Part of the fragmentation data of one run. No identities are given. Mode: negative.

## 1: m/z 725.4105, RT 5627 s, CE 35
-----
mz=229.2329 int=40
mz=257.2362 int=45
mz=279.2117 int=24
mz=295.3339 int=18
mz=343.1633 int=19
mz=493.3421 int=57
mz=530.4360 int=27
mz=531.2133 int=40
mz=539.5772 int=37
mz=594.9522 int=46
mz=605.4660 int=21
mz=637.7144 int=33
mz=641.5593 int=53
mz=649.7499 int=22
mz=650.7271 int=74
mz=662.5073 int=24
mz=664.6201 int=29
mz=679.4669 int=100
mz=681.5705 int=34
mz=689.4591 int=46
mz=705.0545 int=51
mz=707.8872 int=60
-----

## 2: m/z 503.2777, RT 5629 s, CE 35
-----
mz=232.9626 int=9
mz=275.1307 int=10
mz=277.2383 int=6
mz=320.9117 int=6
mz=357.3440 int=6
mz=371.1998 int=5
mz=399.4808 int=11
mz=417.4250 int=7
mz=419.6568 int=6
mz=441.6518 int=7
mz=450.4963 int=8
mz=457.1293 int=46
mz=457.8087 int=10
mz=459.4323 int=34
mz=460.1524 int=8
mz=460.8156 int=8
mz=467.4858 int=9
mz=471.7266 int=6
mz=475.4699 int=7
mz=481.5414 int=15
mz=484.4947 int=49
mz=485.3809 int=100
-----

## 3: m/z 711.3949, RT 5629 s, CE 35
-----
mz=253.1759 int=13
mz=279.3297 int=100
mz=280.3479 int=72
mz=447.2247 int=9
mz=448.1186 int=21
mz=449.0091 int=10
mz=513.0817 int=40
mz=664.7308 int=9
mz=665.3416 int=99
mz=680.0460 int=5
mz=693.9268 int=5
-----

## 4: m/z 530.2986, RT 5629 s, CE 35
-----
mz=452.3242 int=6
mz=471.8773 int=7
mz=480.4991 int=100
mz=486.3912 int=11
mz=494.0162 int=14
mz=507.5443 int=16
mz=511.3575 int=10
mz=512.1844 int=27
-----

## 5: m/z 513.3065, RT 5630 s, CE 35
-----
mz=326.8087 int=6
mz=338.9626 int=5
mz=347.1597 int=11
mz=361.2225 int=7
mz=415.2145 int=9
mz=417.3092 int=20
mz=430.9542 int=6
mz=434.3434 int=12
mz=450.4469 int=30
mz=453.4938 int=10
mz=457.5245 int=9
mz=461.3180 int=4
mz=469.1937 int=82
mz=470.9351 int=23
mz=471.5663 int=18
mz=473.4188 int=10
mz=479.2220 int=23
mz=497.1924 int=100
-----

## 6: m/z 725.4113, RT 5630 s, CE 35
-----
mz=265.0375 int=44
mz=305.8968 int=25
mz=317.1874 int=36
mz=383.2825 int=20
mz=412.0238 int=17
mz=457.3688 int=20
mz=535.6489 int=55
mz=579.6140 int=100
mz=585.1142 int=34
mz=604.3366 int=37
mz=619.2849 int=35
mz=633.4674 int=29
mz=641.4760 int=50
mz=653.1242 int=35
mz=660.3771 int=17
mz=665.5852 int=27
mz=675.5381 int=29
mz=679.2533 int=93
mz=680.6821 int=32
mz=682.7044 int=46
mz=691.4272 int=33
mz=707.0114 int=39
-----

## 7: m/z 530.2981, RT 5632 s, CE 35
-----
mz=471.4532 int=6
mz=475.1929 int=4
mz=480.3879 int=100
mz=487.4089 int=5
mz=511.1575 int=4
mz=511.9479 int=6
-----

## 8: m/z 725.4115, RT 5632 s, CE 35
-----
mz=252.9455 int=24
mz=295.3444 int=26
mz=339.4013 int=19
mz=347.2974 int=27
mz=395.1821 int=18
mz=399.4452 int=47
mz=418.3535 int=32
mz=447.2181 int=24
mz=465.4630 int=18
mz=491.4757 int=28
mz=531.2005 int=57
mz=551.2659 int=41
mz=551.9080 int=30
mz=575.0065 int=30
mz=579.4254 int=27
mz=631.3256 int=22
mz=641.2014 int=17
mz=679.2804 int=100
mz=681.0177 int=28
mz=689.2880 int=28
mz=707.9785 int=68
mz=709.5455 int=42
-----

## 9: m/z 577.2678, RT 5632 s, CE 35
-----
mz=207.0115 int=16
mz=224.9683 int=100
mz=267.8246 int=4
mz=277.2690 int=10
mz=299.0951 int=91
mz=300.1646 int=5
mz=317.1644 int=4
mz=517.4918 int=4
mz=533.4871 int=10
mz=559.4830 int=16
-----

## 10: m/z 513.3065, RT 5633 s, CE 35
-----
mz=207.1372 int=12
mz=214.2418 int=12
mz=311.1791 int=29
mz=349.1777 int=10
mz=355.1280 int=13
mz=358.9554 int=13
mz=391.4244 int=16
mz=416.2938 int=9
mz=431.4384 int=9
mz=438.2735 int=11
mz=443.2993 int=16
mz=452.2794 int=13
mz=455.9940 int=16
mz=457.4390 int=16
mz=468.3848 int=13
mz=469.4246 int=100
mz=472.3026 int=11
mz=479.1795 int=18
mz=481.7377 int=13
mz=487.5336 int=17
mz=497.0287 int=71
mz=500.4859 int=11
-----

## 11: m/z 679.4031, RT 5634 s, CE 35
-----
mz=211.2062 int=95
mz=235.1809 int=5
mz=249.2662 int=100
mz=253.0190 int=13
mz=339.4142 int=5
mz=415.4201 int=12
mz=429.2905 int=63
mz=443.2823 int=5
mz=447.2017 int=76
mz=485.1461 int=14
mz=539.4374 int=5
mz=557.1061 int=13
mz=615.1794 int=8
mz=633.2723 int=21
mz=635.3359 int=60
mz=661.2688 int=11
-----

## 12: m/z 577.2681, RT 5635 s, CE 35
-----
mz=206.9635 int=9
mz=225.0916 int=98
mz=226.1254 int=9
mz=299.0938 int=100
mz=317.3003 int=4
mz=520.8013 int=5
mz=559.2897 int=8
-----

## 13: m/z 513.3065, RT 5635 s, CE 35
-----
mz=261.2666 int=7
mz=264.8641 int=10
mz=269.2520 int=30
mz=278.1948 int=12
mz=283.1762 int=7
mz=313.3771 int=10
mz=331.1926 int=10
mz=335.3029 int=6
mz=409.2067 int=7
mz=429.3992 int=5
mz=452.4196 int=11
mz=454.2561 int=21
mz=455.3704 int=26
mz=469.2946 int=100
mz=470.0399 int=6
mz=471.5056 int=18
mz=476.3698 int=8
mz=486.6727 int=13
mz=496.1951 int=6
mz=496.8128 int=83
-----

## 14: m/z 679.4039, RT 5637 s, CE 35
-----
mz=211.1154 int=100
mz=249.2248 int=66
mz=429.3071 int=44
mz=447.3150 int=83
mz=485.1315 int=17
mz=557.3499 int=8
mz=615.4053 int=13
mz=633.3184 int=15
mz=635.2609 int=40
mz=635.8961 int=5
mz=661.6485 int=5
-----

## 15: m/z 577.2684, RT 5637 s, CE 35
-----
mz=225.0370 int=100
mz=277.3464 int=15
mz=299.1057 int=92
mz=317.1567 int=4
mz=559.5685 int=4
-----

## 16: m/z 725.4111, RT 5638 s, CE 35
-----
mz=267.0527 int=23
mz=291.2653 int=26
mz=305.0803 int=55
mz=419.2277 int=51
mz=448.4070 int=36
mz=476.9198 int=73
mz=498.8505 int=56
mz=502.3812 int=24
mz=506.3533 int=31
mz=554.7628 int=38
mz=558.4583 int=39
mz=562.2075 int=92
mz=625.5687 int=23
mz=630.2330 int=54
mz=661.6927 int=36
mz=663.2569 int=30
mz=665.7604 int=88
mz=680.2239 int=60
mz=682.3913 int=66
mz=698.3915 int=28
mz=705.8843 int=44
mz=709.4348 int=100
-----

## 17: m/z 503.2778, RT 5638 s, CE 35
-----
mz=164.9926 int=8
mz=310.3123 int=9
mz=322.1144 int=7
mz=332.7170 int=44
mz=367.1965 int=12
mz=385.4214 int=4
mz=393.9571 int=10
mz=431.3824 int=11
mz=442.8135 int=14
mz=443.6833 int=8
mz=449.2570 int=19
mz=450.7071 int=15
mz=459.4560 int=100
mz=461.4237 int=29
mz=469.3808 int=8
mz=470.0110 int=11
mz=477.4371 int=5
mz=487.3691 int=74
mz=488.5334 int=15
mz=489.9835 int=8
-----

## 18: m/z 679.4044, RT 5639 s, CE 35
-----
mz=211.1227 int=100
mz=249.1722 int=79
mz=253.2174 int=11
mz=415.4662 int=8
mz=429.2591 int=68
mz=443.4965 int=7
mz=447.2615 int=60
mz=485.0804 int=11
mz=539.0757 int=6
mz=557.1895 int=7
mz=615.4566 int=7
mz=633.3912 int=11
mz=635.3187 int=32
mz=661.5538 int=8
-----

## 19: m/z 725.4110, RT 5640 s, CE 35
-----
mz=225.0036 int=38
mz=231.1305 int=26
mz=279.3361 int=22
mz=286.1989 int=12
mz=288.2459 int=12
mz=314.1684 int=16
mz=343.6614 int=15
mz=362.3082 int=15
mz=387.1055 int=13
mz=430.3226 int=23
mz=431.2031 int=18
mz=460.4600 int=24
mz=561.6075 int=18
mz=637.7016 int=12
mz=639.5516 int=20
mz=648.5803 int=13
mz=680.3757 int=100
mz=682.6085 int=30
mz=688.4836 int=12
mz=690.3915 int=22
mz=708.2856 int=74
mz=709.4750 int=16
-----

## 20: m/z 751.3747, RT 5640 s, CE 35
-----
mz=467.0360 int=8
mz=509.1444 int=11
mz=551.0263 int=6
mz=561.1251 int=5
mz=579.2200 int=67
mz=621.0624 int=74
mz=663.1200 int=100
mz=705.0558 int=11
-----

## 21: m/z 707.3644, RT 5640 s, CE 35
-----
mz=269.1683 int=16
mz=277.2528 int=16
mz=309.0335 int=12
mz=365.0704 int=22
mz=383.2613 int=100
mz=395.2645 int=15
mz=401.1956 int=10
mz=445.2911 int=9
mz=451.7351 int=9
mz=463.1962 int=10
mz=590.5009 int=9
mz=623.1797 int=10
mz=631.6366 int=9
mz=633.5471 int=11
mz=645.4144 int=11
mz=647.0552 int=14
mz=662.6685 int=12
mz=663.4618 int=17
mz=669.3772 int=8
mz=671.1389 int=8
mz=688.8947 int=32
mz=689.5025 int=92
-----

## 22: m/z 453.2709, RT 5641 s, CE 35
-----
mz=407.3264 int=100
-----

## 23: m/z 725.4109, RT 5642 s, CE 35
-----
mz=249.3128 int=25
mz=255.3097 int=25
mz=277.0783 int=37
mz=448.3719 int=32
mz=488.5525 int=25
mz=539.5363 int=36
mz=546.7978 int=51
mz=573.3933 int=22
mz=579.4577 int=93
mz=616.8045 int=42
mz=625.0735 int=23
mz=633.7908 int=53
mz=645.0198 int=50
mz=646.4375 int=74
mz=650.7658 int=24
mz=670.5981 int=30
mz=679.3843 int=74
mz=680.4531 int=100
mz=681.3796 int=66
mz=682.3818 int=45
mz=708.2587 int=67
mz=709.2643 int=54
-----

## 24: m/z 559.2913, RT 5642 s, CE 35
-----
mz=219.0616 int=22
mz=233.0407 int=29
mz=267.2477 int=58
mz=326.2195 int=65
mz=340.1384 int=34
mz=354.7339 int=15
mz=385.8820 int=25
mz=394.2540 int=18
mz=425.7130 int=41
mz=455.0497 int=63
mz=481.4605 int=12
mz=486.3669 int=15
mz=505.3453 int=44
mz=507.2606 int=17
mz=513.1608 int=36
mz=514.7971 int=37
mz=515.4744 int=100
mz=517.0591 int=29
mz=519.2358 int=24
mz=540.5732 int=34
mz=541.3715 int=96
-----

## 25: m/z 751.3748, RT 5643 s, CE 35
-----
mz=418.7983 int=6
mz=467.2275 int=17
mz=497.3498 int=4
mz=508.9175 int=18
mz=509.5870 int=14
mz=518.8411 int=5
mz=537.1989 int=10
mz=550.9958 int=18
mz=579.1791 int=77
mz=591.2200 int=6
mz=621.0648 int=96
mz=663.1672 int=100
mz=690.8205 int=7
mz=704.9911 int=8
mz=733.3851 int=13
-----

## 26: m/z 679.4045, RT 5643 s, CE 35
-----
mz=211.2649 int=100
mz=212.1578 int=38
mz=249.2660 int=79
mz=250.2392 int=34
mz=253.3048 int=7
mz=399.4238 int=7
mz=415.3528 int=14
mz=416.2549 int=12
mz=429.3220 int=47
mz=430.2609 int=37
mz=447.1935 int=57
mz=448.1894 int=33
mz=451.9333 int=5
mz=461.4146 int=9
mz=485.2456 int=9
mz=527.3766 int=5
mz=558.2121 int=5
mz=616.2503 int=8
mz=620.9337 int=4
mz=636.1713 int=24
mz=643.5294 int=5
mz=662.7070 int=11
-----

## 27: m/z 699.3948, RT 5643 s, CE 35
-----
mz=263.2375 int=65
mz=315.0172 int=16
mz=341.3927 int=11
mz=373.4493 int=15
mz=377.0443 int=100
mz=395.3990 int=61
mz=398.9293 int=11
mz=448.4659 int=15
mz=483.5521 int=14
mz=507.5718 int=18
mz=508.5744 int=13
mz=519.2077 int=24
mz=553.4700 int=20
mz=559.3684 int=12
mz=581.8286 int=14
mz=634.6022 int=26
mz=652.6103 int=32
mz=653.3965 int=19
mz=666.7291 int=28
mz=681.5115 int=94
mz=682.7844 int=13
mz=685.0191 int=47
-----

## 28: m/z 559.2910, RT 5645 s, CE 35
-----
mz=291.1508 int=38
mz=293.8168 int=81
mz=312.2773 int=22
mz=387.4356 int=24
mz=389.3416 int=34
mz=441.3195 int=100
mz=467.6896 int=16
mz=474.1287 int=27
mz=495.4691 int=59
mz=497.4435 int=34
mz=507.0417 int=16
mz=509.4587 int=35
mz=513.0500 int=30
mz=515.3087 int=76
mz=516.5950 int=26
mz=529.2212 int=34
mz=540.9219 int=61
mz=545.6172 int=23
-----

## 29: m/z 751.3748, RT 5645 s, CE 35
-----
mz=467.0116 int=6
mz=509.1035 int=9
mz=551.1224 int=10
mz=579.0595 int=27
mz=609.3223 int=4
mz=621.1315 int=47
mz=663.1865 int=100
mz=704.9920 int=9
-----

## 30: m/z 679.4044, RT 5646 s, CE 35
-----
mz=211.1217 int=100
mz=212.1393 int=44
mz=249.2584 int=77
mz=253.2398 int=12
mz=415.3952 int=10
mz=416.4853 int=5
mz=429.2485 int=44
mz=430.1833 int=20
mz=444.5450 int=4
mz=447.2136 int=54
mz=448.2382 int=33
mz=485.4641 int=5
mz=486.1357 int=7
mz=558.2337 int=4
mz=616.1129 int=10
mz=617.1822 int=4
mz=634.3275 int=7
mz=636.1985 int=15
-----

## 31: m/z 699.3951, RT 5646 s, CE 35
-----
mz=263.0884 int=7
mz=277.2953 int=100
mz=377.4060 int=24
mz=384.4334 int=10
mz=429.1919 int=8
mz=435.2811 int=5
mz=539.2245 int=6
mz=545.0102 int=8
mz=554.8109 int=8
mz=579.6457 int=5
mz=581.4051 int=5
mz=627.5628 int=10
mz=652.9584 int=18
mz=663.2628 int=5
mz=681.3073 int=34
mz=682.0178 int=7
mz=683.5766 int=4
-----

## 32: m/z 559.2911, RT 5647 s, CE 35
-----
mz=205.0885 int=42
mz=223.1919 int=16
mz=234.0836 int=7
mz=262.9292 int=10
mz=277.3082 int=82
mz=289.0416 int=19
mz=347.7893 int=36
mz=353.4134 int=8
mz=379.2382 int=14
mz=393.7786 int=19
mz=421.8398 int=21
mz=447.2393 int=12
mz=481.4301 int=24
mz=491.4725 int=46
mz=499.1893 int=11
mz=512.9051 int=16
mz=514.1967 int=35
mz=515.4955 int=25
mz=529.6400 int=40
mz=531.5701 int=9
mz=540.1061 int=10
mz=541.3539 int=100
-----

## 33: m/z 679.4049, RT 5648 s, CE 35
-----
mz=211.1161 int=100
mz=212.1853 int=32
mz=249.2203 int=68
mz=250.2562 int=28
mz=253.2251 int=6
mz=414.9100 int=6
mz=429.2427 int=36
mz=430.2819 int=33
mz=447.2540 int=43
mz=448.3289 int=27
mz=485.2018 int=8
mz=486.0773 int=11
mz=558.3816 int=5
mz=615.8096 int=7
mz=636.3417 int=11
mz=662.4610 int=8
-----

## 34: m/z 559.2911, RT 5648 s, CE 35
-----
mz=216.0887 int=37
mz=413.3741 int=9
mz=421.9949 int=100
mz=457.1303 int=31
mz=470.4026 int=8
mz=482.1486 int=34
mz=484.5258 int=21
mz=497.9161 int=22
mz=506.7840 int=23
mz=510.9205 int=16
mz=513.6675 int=17
mz=524.2945 int=58
mz=527.9208 int=9
mz=541.7040 int=99
mz=543.1005 int=82
-----

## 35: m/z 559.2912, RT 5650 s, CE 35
-----
mz=209.2040 int=31
mz=244.2787 int=61
mz=257.2991 int=42
mz=278.3141 int=49
mz=363.3888 int=10
mz=471.0099 int=44
mz=472.3782 int=33
mz=476.8661 int=11
mz=484.4056 int=53
mz=514.1380 int=77
mz=515.5456 int=20
mz=516.4617 int=100
mz=517.6328 int=13
mz=518.5171 int=45
mz=524.2994 int=46
mz=528.1177 int=23
mz=541.2200 int=50
mz=542.1277 int=57
mz=543.3888 int=20
-----

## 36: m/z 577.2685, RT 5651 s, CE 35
-----
mz=165.0365 int=10
mz=206.9563 int=14
mz=225.0719 int=100
mz=226.1122 int=5
mz=299.1009 int=89
mz=300.1237 int=13
mz=316.9397 int=6
mz=561.2946 int=7
-----

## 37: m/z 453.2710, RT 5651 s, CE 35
-----
mz=407.4295 int=100
mz=435.1095 int=4
-----

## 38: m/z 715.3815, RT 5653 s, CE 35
-----
mz=211.0936 int=8
mz=429.2438 int=5
mz=447.2787 int=6
mz=668.8091 int=4
mz=679.2741 int=100
mz=697.1129 int=5
-----

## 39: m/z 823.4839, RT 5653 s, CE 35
-----
mz=397.3569 int=24
mz=456.4269 int=7
mz=469.2653 int=25
mz=501.2837 int=7
mz=546.4540 int=9
mz=563.2569 int=11
mz=583.3771 int=7
mz=587.3742 int=19
mz=656.3253 int=12
mz=673.5922 int=6
mz=691.5430 int=5
mz=703.2739 int=12
mz=707.6907 int=21
mz=755.5518 int=9
mz=765.7949 int=5
mz=777.0782 int=38
mz=780.0275 int=7
mz=786.4894 int=61
mz=787.5566 int=50
mz=805.5153 int=100
mz=808.2338 int=17
-----

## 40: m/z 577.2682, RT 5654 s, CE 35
-----
mz=207.0037 int=10
mz=224.9897 int=100
mz=226.0742 int=8
mz=227.0765 int=5
mz=277.3060 int=16
mz=278.3256 int=4
mz=299.0591 int=98
mz=300.0648 int=14
mz=317.1607 int=8
mz=559.4731 int=4
-----

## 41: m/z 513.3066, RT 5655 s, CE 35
-----
mz=167.1477 int=5
mz=231.1395 int=13
mz=297.3660 int=5
mz=305.3060 int=7
mz=349.2835 int=22
mz=385.1834 int=6
mz=386.7946 int=15
mz=399.3418 int=25
mz=409.4419 int=6
mz=415.4606 int=18
mz=428.8247 int=7
mz=453.3117 int=5
mz=467.4379 int=100
mz=468.0381 int=7
mz=469.3718 int=9
mz=477.4946 int=22
mz=493.0591 int=6
mz=495.1125 int=74
mz=495.7360 int=47
-----

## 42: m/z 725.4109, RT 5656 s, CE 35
-----
mz=208.9233 int=19
mz=264.0493 int=31
mz=297.0579 int=16
mz=311.2693 int=13
mz=313.1340 int=23
mz=325.0205 int=14
mz=369.3311 int=19
mz=385.0766 int=33
mz=430.2657 int=23
mz=447.3612 int=23
mz=496.5737 int=15
mz=569.6513 int=18
mz=579.3642 int=20
mz=580.3378 int=27
mz=610.4337 int=22
mz=643.0543 int=20
mz=681.3807 int=100
mz=683.8076 int=20
mz=690.0846 int=13
mz=690.9075 int=25
mz=709.5035 int=47
mz=717.7398 int=13
-----

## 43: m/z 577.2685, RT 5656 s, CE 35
-----
mz=164.8960 int=4
mz=206.9903 int=14
mz=225.0068 int=100
mz=226.0952 int=17
mz=227.0558 int=5
mz=277.2624 int=17
mz=299.0812 int=90
mz=300.0568 int=19
mz=317.1111 int=7
-----

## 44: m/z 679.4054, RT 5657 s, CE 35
-----
mz=211.1654 int=100
mz=212.1158 int=85
mz=213.2122 int=18
mz=249.2203 int=66
mz=250.2910 int=65
mz=251.2882 int=28
mz=253.0191 int=26
mz=394.0502 int=10
mz=415.3622 int=9
mz=416.4913 int=10
mz=417.5099 int=9
mz=429.3727 int=30
mz=430.4868 int=26
mz=431.3570 int=30
mz=447.2562 int=22
mz=448.2863 int=49
mz=449.2835 int=58
mz=485.3417 int=13
mz=486.1241 int=19
mz=635.1666 int=11
mz=637.2806 int=16
mz=645.6468 int=10
-----

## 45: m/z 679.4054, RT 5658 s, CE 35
-----
mz=211.0769 int=100
mz=212.0433 int=57
mz=213.1559 int=28
mz=249.2274 int=93
mz=250.2880 int=44
mz=251.2523 int=12
mz=253.3031 int=10
mz=416.2790 int=7
mz=429.1778 int=13
mz=430.2848 int=43
mz=431.4397 int=25
mz=447.3143 int=22
mz=448.2415 int=44
mz=449.2319 int=31
mz=486.1025 int=11
mz=487.2364 int=14
mz=595.5719 int=9
mz=603.0860 int=6
mz=621.3301 int=7
mz=635.1093 int=6
mz=637.1906 int=26
mz=663.5456 int=21
-----

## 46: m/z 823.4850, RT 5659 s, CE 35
-----
mz=269.1751 int=9
mz=299.3175 int=27
mz=329.2820 int=12
mz=363.3348 int=13
mz=377.3472 int=8
mz=430.4965 int=14
mz=492.4661 int=5
mz=584.8777 int=7
mz=609.7211 int=17
mz=657.4175 int=14
mz=691.6293 int=5
mz=693.3415 int=9
mz=739.5768 int=4
mz=779.0550 int=11
mz=786.5193 int=13
mz=787.6813 int=92
mz=788.7691 int=10
mz=805.5216 int=100
mz=806.6365 int=17
-----

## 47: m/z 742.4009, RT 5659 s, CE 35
-----
mz=221.2583 int=11
mz=265.1034 int=10
mz=405.4744 int=10
mz=410.2218 int=13
mz=412.2778 int=100
mz=413.3511 int=14
mz=419.2964 int=14
mz=455.8246 int=10
mz=461.7082 int=13
mz=485.2999 int=44
mz=498.2169 int=12
mz=505.2603 int=27
mz=516.2256 int=11
mz=596.7123 int=38
mz=613.4350 int=12
mz=671.6376 int=19
mz=682.4852 int=25
mz=696.2172 int=11
mz=698.1241 int=71
mz=704.3168 int=11
mz=722.7964 int=15
mz=724.1181 int=54
-----

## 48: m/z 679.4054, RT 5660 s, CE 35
-----
mz=211.1718 int=100
mz=212.1796 int=28
mz=213.1732 int=20
mz=249.2450 int=53
mz=250.1833 int=41
mz=251.1683 int=19
mz=254.2505 int=7
mz=416.3800 int=10
mz=417.1322 int=12
mz=429.3625 int=42
mz=430.3416 int=66
mz=431.3520 int=40
mz=444.4633 int=7
mz=445.4243 int=7
mz=447.2352 int=24
mz=448.2135 int=48
mz=449.3763 int=54
mz=486.2324 int=11
mz=508.2407 int=6
mz=616.8379 int=8
mz=637.1892 int=16
mz=653.3141 int=8
-----

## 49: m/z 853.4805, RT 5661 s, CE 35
-----
mz=253.1324 int=10
mz=477.4445 int=11
mz=479.5725 int=17
mz=485.1419 int=4
mz=509.7360 int=29
mz=520.2847 int=9
mz=551.6815 int=18
mz=619.6886 int=5
mz=779.9955 int=29
mz=787.1375 int=24
mz=791.0709 int=21
mz=807.2195 int=100
mz=808.4078 int=33
mz=809.5623 int=63
mz=810.3836 int=6
mz=811.0296 int=7
mz=819.3482 int=16
mz=820.7488 int=8
mz=823.4586 int=14
mz=834.3715 int=40
-----

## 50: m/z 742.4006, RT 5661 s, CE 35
-----
mz=217.2744 int=50
mz=357.0280 int=9
mz=388.3931 int=12
mz=401.2034 int=23
mz=403.3471 int=10
mz=412.3544 int=100
mz=480.5329 int=15
mz=481.2678 int=30
mz=483.3297 int=42
mz=491.2545 int=9
mz=506.0355 int=27
mz=510.2854 int=10
mz=516.3643 int=25
mz=595.7191 int=21
mz=598.4853 int=28
mz=628.8184 int=8
mz=639.1567 int=10
mz=643.3759 int=15
mz=656.4882 int=16
mz=670.4575 int=20
mz=718.9933 int=8
mz=723.8952 int=28
-----

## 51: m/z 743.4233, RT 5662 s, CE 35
-----
mz=279.3022 int=13
mz=507.3326 int=100
-----

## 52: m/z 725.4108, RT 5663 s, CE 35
-----
mz=291.6896 int=4
mz=446.8362 int=8
mz=489.5112 int=8
mz=491.3324 int=5
mz=579.3001 int=10
mz=679.3008 int=100
mz=681.4240 int=4
mz=706.5200 int=5
mz=707.7097 int=5
-----

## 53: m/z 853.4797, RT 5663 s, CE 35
-----
mz=461.3608 int=16
mz=479.5457 int=4
mz=501.6123 int=15
mz=523.3090 int=4
mz=525.3214 int=16
mz=774.0858 int=20
mz=792.0972 int=10
mz=807.3480 int=100
mz=809.5976 int=23
mz=811.2137 int=13
mz=817.7097 int=4
mz=835.7044 int=11
-----

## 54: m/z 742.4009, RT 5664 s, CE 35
-----
mz=340.8932 int=34
mz=412.3314 int=100
mz=419.5030 int=12
mz=425.4722 int=9
mz=430.7404 int=14
mz=467.5163 int=8
mz=483.3662 int=22
mz=553.5347 int=6
mz=554.4412 int=38
mz=595.5858 int=19
mz=612.4514 int=8
mz=630.7332 int=10
mz=677.1254 int=17
mz=679.5301 int=15
mz=680.4639 int=14
mz=689.5067 int=23
mz=696.2221 int=19
mz=698.5129 int=52
mz=706.5036 int=66
mz=714.3199 int=32
mz=721.1042 int=38
mz=724.5917 int=99
-----

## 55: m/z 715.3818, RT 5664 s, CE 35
-----
mz=211.2282 int=9
mz=429.2787 int=6
mz=447.1862 int=6
mz=459.4696 int=4
mz=461.3649 int=4
mz=679.2945 int=70
mz=680.3137 int=100
-----

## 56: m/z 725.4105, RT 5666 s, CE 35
-----
mz=211.1343 int=5
mz=429.0270 int=6
mz=431.4576 int=5
mz=447.0435 int=8
mz=547.1630 int=5
mz=679.3152 int=100
mz=707.5373 int=6
-----

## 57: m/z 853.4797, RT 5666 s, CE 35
-----
mz=276.2320 int=10
mz=331.4008 int=7
mz=357.2191 int=6
mz=437.3840 int=6
mz=506.2604 int=5
mz=605.6202 int=6
mz=634.4608 int=5
mz=638.7457 int=7
mz=733.1858 int=11
mz=765.6628 int=5
mz=783.5179 int=12
mz=790.7762 int=9
mz=799.0809 int=8
mz=806.9730 int=100
mz=807.5850 int=71
mz=808.5695 int=22
mz=809.4791 int=14
mz=817.1279 int=17
mz=817.8439 int=5
mz=822.1243 int=18
mz=835.2759 int=16
mz=837.0988 int=19
-----

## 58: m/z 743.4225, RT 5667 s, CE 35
-----
mz=279.2817 int=13
mz=507.4089 int=100
-----

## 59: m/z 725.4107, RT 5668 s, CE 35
-----
mz=211.2018 int=5
mz=249.2924 int=5
mz=447.2071 int=4
mz=679.2923 int=100
-----

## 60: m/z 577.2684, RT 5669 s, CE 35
-----
mz=206.9604 int=7
mz=225.0477 int=100
mz=277.2596 int=22
mz=299.1216 int=83
mz=469.2065 int=4
mz=558.6658 int=4
mz=559.4579 int=4
-----

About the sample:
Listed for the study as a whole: Petroselinum crispum, blank sample
Acquired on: LTQ-FT (Thermo Fisher Scientific)
Run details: treatment: cultivation shelf grown; organism: Petroselinum crispum; tissue: shoot; cultivar: Paramount
Dataset: LC-MS analysis of parsley
